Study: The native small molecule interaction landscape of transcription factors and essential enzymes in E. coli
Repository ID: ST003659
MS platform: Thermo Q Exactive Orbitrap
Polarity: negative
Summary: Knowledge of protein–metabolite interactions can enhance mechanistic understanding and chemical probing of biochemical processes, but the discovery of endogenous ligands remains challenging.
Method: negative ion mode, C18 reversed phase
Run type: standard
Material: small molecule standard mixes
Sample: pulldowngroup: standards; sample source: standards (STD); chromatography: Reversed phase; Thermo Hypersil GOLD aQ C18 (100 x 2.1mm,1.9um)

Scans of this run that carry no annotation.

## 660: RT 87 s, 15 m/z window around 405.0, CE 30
Mass: 276.921 235.385 202.781 174.955 146.960 81.215 78.427 54.681 52.001
intensity: 50 34 33 95 100 29 31 24 27

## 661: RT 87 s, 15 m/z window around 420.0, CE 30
Mass: 390.875 311.773 226.548 174.955 163.359 156.830 146.960 120.074 108.153 95.137 84.239 62.158 56.016
intensity: 37 33 37 100 39 36 59 34 35 32 33 29 28

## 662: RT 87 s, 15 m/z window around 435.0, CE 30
Mass: 404.665 382.856 315.371 258.681 245.429 174.955 169.093 158.034 151.713 146.960 86.394 72.829 68.366 67.181 62.338 62.193 58.781 53.390
intensity: 33 44 35 29 40 69 33 32 35 100 28 30 30 26 27 25 24 26

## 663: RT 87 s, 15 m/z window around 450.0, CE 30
Mass: 446.020 174.955 104.007 90.746 82.004 80.093 72.382 62.234 52.844
intensity: 100 97 94 88 78 80 88 69 64

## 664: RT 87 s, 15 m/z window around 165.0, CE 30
Mass: 165.018 164.926 164.836 163.839 163.003 162.838 160.935 160.841 154.946 152.969 151.003 146.960 142.924 141.927 138.928 137.023 136.931 135.007 132.980 131.983 130.982 125.023 123.007 121.029 118.965 117.927 116.927 108.936 104.985 103.988 102.987 97.065 95.012 94.979 90.970 68.994
intensity: 8 5 18 48 39 61 14 47 36 8 16 18 17 5 21 22 59 19 51 17 82 31 16 7 50 13 100 14 39 14 74 5 28 7 7 22

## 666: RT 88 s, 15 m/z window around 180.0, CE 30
Mass: 179.034 178.932 174.955 172.957 170.943 168.962 168.948 156.943 155.946 154.946 150.953 150.937 148.964 147.964 146.960 137.023 136.047 135.044 134.036 122.958 118.965 90.970
intensity: 7 2 7 2 1 1 3 2 1 12 3 2 1 3 100 1 3 38 2 2 59 2

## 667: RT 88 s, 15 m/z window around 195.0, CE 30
Mass: 194.905 176.895 172.934 170.936 153.913 135.044 79.624 76.516 75.148 66.017 61.987 57.974 52.898 52.521
intensity: 55 36 56 100 52 52 34 34 32 29 47 41 28 28

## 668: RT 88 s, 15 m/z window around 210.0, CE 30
Mass: 207.012 206.127 205.127 204.123 181.963 180.965 156.102 152.970 146.081 144.008 130.049 129.054 126.091 103.058 102.055 100.039 99.044 74.060 72.044 71.049 55.017
intensity: 2 2 12 100 2 10 2 1 1 1 3 2 5 2 62 1 14 28 22 48 2

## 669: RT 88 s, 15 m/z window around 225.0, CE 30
Mass: 224.938 217.991 212.899 212.110 210.992 204.951 198.940 197.943 196.943 194.903 192.981 192.933 180.930 178.932 170.944 168.947 164.939 146.960 140.995 118.965 106.710 94.980 77.997 70.845 70.704 65.997 56.860 52.202
intensity: 10 7 4 6 8 3 8 5 100 3 8 4 3 26 4 5 4 4 2 6 2 4 2 2 2 4 2 2

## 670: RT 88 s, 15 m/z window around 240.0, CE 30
Mass: 233.552 225.150 219.758 212.936 210.902 204.952 196.942 194.926 194.905 181.158 179.344 178.784 146.960 142.924 138.928 136.931 130.983 116.927 102.987 87.007 53.845
intensity: 46 100 41 53 57 84 48 87 46 62 54 48 71 51 58 99 63 76 50 60 44

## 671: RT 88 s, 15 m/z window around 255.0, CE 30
Mass: 255.233 248.924 238.900 232.946 223.010 222.924 220.929 212.899 210.904 204.999 204.951 194.928 192.934 177.003 174.955 148.956 146.960 137.023 136.932 132.979 130.982 120.961 118.965 109.160 102.987 102.529 93.033 84.288 78.161 74.652 62.021 52.983
intensity: 22 18 37 44 13 27 37 18 67 20 28 14 14 12 34 18 100 25 10 11 40 26 45 8 40 10 25 9 8 9 9 8

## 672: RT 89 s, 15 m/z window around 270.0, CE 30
Mass: 266.982 248.923 238.987 226.090 220.977 220.928 210.992 192.981 192.934 174.955 168.598 164.926 150.041 146.960 138.927 137.023 136.931 122.278 118.965 93.033 90.970 68.844 64.733 60.052
intensity: 14 22 23 4 8 20 20 19 5 52 4 4 6 100 5 31 7 4 30 33 5 4 3 3
